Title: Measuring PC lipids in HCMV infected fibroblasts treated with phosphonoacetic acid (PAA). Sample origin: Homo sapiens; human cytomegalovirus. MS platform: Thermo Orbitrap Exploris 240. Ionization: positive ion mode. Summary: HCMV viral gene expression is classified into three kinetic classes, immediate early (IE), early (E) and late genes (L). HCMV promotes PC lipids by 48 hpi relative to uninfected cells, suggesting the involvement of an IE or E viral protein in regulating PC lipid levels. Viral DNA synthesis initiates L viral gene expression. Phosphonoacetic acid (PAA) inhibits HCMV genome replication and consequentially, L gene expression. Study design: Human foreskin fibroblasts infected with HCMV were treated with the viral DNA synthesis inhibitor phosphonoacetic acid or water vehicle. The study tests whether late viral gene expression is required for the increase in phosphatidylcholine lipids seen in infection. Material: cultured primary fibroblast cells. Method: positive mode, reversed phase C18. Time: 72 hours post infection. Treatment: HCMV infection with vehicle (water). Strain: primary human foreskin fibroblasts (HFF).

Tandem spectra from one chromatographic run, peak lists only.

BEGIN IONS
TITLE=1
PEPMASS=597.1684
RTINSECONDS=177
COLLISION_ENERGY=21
597.1675 37
587.6888 33
580.1422 100
377.0979 30
END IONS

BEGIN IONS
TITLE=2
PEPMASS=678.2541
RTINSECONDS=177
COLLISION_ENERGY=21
465.6971 52
392.3054 61
292.0573 57
291.8307 54
203.8648 49
102.1276 100
END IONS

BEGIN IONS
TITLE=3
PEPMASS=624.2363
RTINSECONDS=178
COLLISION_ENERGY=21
624.2375 100
417.9624 39
247.9600 46
239.2337 39
239.0949 60
225.0422 46
221.0849 52
202.0898 67
201.0579 39
116.1362 38
END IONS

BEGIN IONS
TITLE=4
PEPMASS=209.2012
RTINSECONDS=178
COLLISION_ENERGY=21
209.2014 100
153.1273 3
149.0232 4
135.1171 3
125.0959 3
86.9164 2
47.0555 2
END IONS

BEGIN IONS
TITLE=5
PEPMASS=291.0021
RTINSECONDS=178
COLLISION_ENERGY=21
291.0024 58
276.9858 22
221.1541 26
203.0858 100
184.2370 14
96.9193 16
55.9366 20
END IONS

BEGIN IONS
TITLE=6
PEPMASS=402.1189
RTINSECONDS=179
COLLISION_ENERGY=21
385.0902 100
263.9613 44
253.0087 46
210.0868 43
185.9716 48
END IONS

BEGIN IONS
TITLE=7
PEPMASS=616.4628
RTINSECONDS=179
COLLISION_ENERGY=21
616.4643 100
600.0540 28
496.1877 27
370.0752 31
313.0953 32
201.8020 34
125.1391 29
106.8597 26
95.9677 32
END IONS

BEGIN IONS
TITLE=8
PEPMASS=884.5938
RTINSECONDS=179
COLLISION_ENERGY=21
884.5956 100
732.1349 19
698.3187 22
399.2392 20
203.0863 93
180.8967 23
END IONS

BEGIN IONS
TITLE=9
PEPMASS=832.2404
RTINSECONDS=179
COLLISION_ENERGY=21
832.2385 100
815.2062 8
429.0897 9
415.0358 8
355.0700 51
299.0620 12
285.0090 6
281.0508 7
239.0951 9
221.0847 11
END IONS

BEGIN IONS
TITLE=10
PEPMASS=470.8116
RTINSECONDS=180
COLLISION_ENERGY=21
420.0029 30
383.2175 29
363.7900 100
174.0611 31
70.9712 31
65.0883 31
END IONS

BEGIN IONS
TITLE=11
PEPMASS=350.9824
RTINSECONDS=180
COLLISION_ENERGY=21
350.9822 39
309.9433 100
266.8889 30
261.0800 20
236.8780 31
183.8252 24
130.1722 20
66.0918 20
51.0621 22
END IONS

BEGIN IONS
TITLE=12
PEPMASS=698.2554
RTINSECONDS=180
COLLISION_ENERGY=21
698.2549 100
681.2269 23
369.1219 39
299.0623 26
295.1028 30
264.2192 18
239.0956 38
225.0432 28
221.0841 30
203.0851 83
END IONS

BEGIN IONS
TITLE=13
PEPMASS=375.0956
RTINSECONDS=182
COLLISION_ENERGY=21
375.0949 55
291.0013 100
276.9857 33
END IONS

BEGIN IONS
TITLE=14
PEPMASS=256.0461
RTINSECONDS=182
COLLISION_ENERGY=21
256.0458 100
194.0090 45
END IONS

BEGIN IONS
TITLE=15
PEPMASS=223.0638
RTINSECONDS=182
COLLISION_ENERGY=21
223.0637 100
207.0332 11
203.0851 29
182.1100 7
149.0233 17
138.9640 5
END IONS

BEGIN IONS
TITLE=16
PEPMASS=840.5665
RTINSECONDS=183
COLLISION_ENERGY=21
840.5691 100
708.2037 12
419.5162 13
326.3568 13
280.2869 13
184.2261 13
119.8920 12
116.0418 12
113.0568 13
89.0598 17
END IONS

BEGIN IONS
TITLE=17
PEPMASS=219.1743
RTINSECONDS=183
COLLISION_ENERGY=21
219.1742 100
184.2220 4
END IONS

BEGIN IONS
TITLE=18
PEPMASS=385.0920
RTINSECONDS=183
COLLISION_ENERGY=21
385.0917 100
341.0631 7
232.8819 6
203.0854 33
123.0637 5
99.9831 5
END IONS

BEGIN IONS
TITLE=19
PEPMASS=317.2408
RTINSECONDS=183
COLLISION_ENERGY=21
270.8668 49
184.0026 49
143.9101 40
102.1277 100
89.1080 49
78.9450 50
END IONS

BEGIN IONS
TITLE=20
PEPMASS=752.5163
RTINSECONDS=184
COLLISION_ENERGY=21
752.5153 100
422.8530 7
277.2169 9
261.7276 7
233.1905 10
226.8215 7
177.1120 7
144.1218 7
133.0860 17
89.0598 23
END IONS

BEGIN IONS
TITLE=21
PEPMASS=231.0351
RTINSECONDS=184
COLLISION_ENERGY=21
231.0352 100
217.0192 74
214.2095 13
213.0251 14
203.0861 67
129.8797 13
END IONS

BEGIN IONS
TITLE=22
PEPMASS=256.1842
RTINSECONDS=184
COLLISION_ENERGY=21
256.1842 100
194.0093 13
102.0913 4
88.0756 4
END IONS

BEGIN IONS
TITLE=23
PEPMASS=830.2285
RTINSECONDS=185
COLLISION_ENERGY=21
830.2274 36
813.2018 100
730.4944 9
530.2472 9
366.0335 9
309.2583 9
237.0763 9
202.0779 52
193.0498 18
101.0925 9
END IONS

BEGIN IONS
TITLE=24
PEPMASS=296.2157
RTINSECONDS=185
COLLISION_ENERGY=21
296.2157 100
207.1855 31
203.2314 6
203.0858 7
202.0777 39
195.0482 5
125.1075 20
93.9276 5
80.0879 5
68.0768 5
END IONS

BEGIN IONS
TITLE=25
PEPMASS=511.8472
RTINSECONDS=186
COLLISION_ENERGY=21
380.2769 15
379.9917 13
273.0885 13
202.0777 100
175.8618 14
87.0449 15
72.9050 13
59.9316 14
END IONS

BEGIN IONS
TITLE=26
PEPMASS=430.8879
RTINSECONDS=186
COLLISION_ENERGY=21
430.8868 22
320.9197 21
203.0831 16
202.0775 100
130.9928 14
100.0458 15
98.9842 28
END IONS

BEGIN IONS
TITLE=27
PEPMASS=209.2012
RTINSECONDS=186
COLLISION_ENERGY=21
209.2014 100
202.0775 17
149.0238 6
137.8533 2
127.9919 2
123.8704 2
END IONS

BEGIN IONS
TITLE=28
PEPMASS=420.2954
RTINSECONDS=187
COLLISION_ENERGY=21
420.2950 22
396.0663 13
362.9767 14
346.9733 22
271.1866 12
203.0841 15
202.0777 100
167.0535 13
114.9819 12
60.0808 65
END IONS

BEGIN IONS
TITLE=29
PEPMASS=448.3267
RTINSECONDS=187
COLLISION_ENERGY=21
364.3450 49
321.7155 44
88.1122 100
52.0813 42
END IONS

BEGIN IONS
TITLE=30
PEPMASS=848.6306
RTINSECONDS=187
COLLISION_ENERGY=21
848.6307 100
559.9385 12
354.1337 12
196.7882 12
117.0911 20
102.9596 12
END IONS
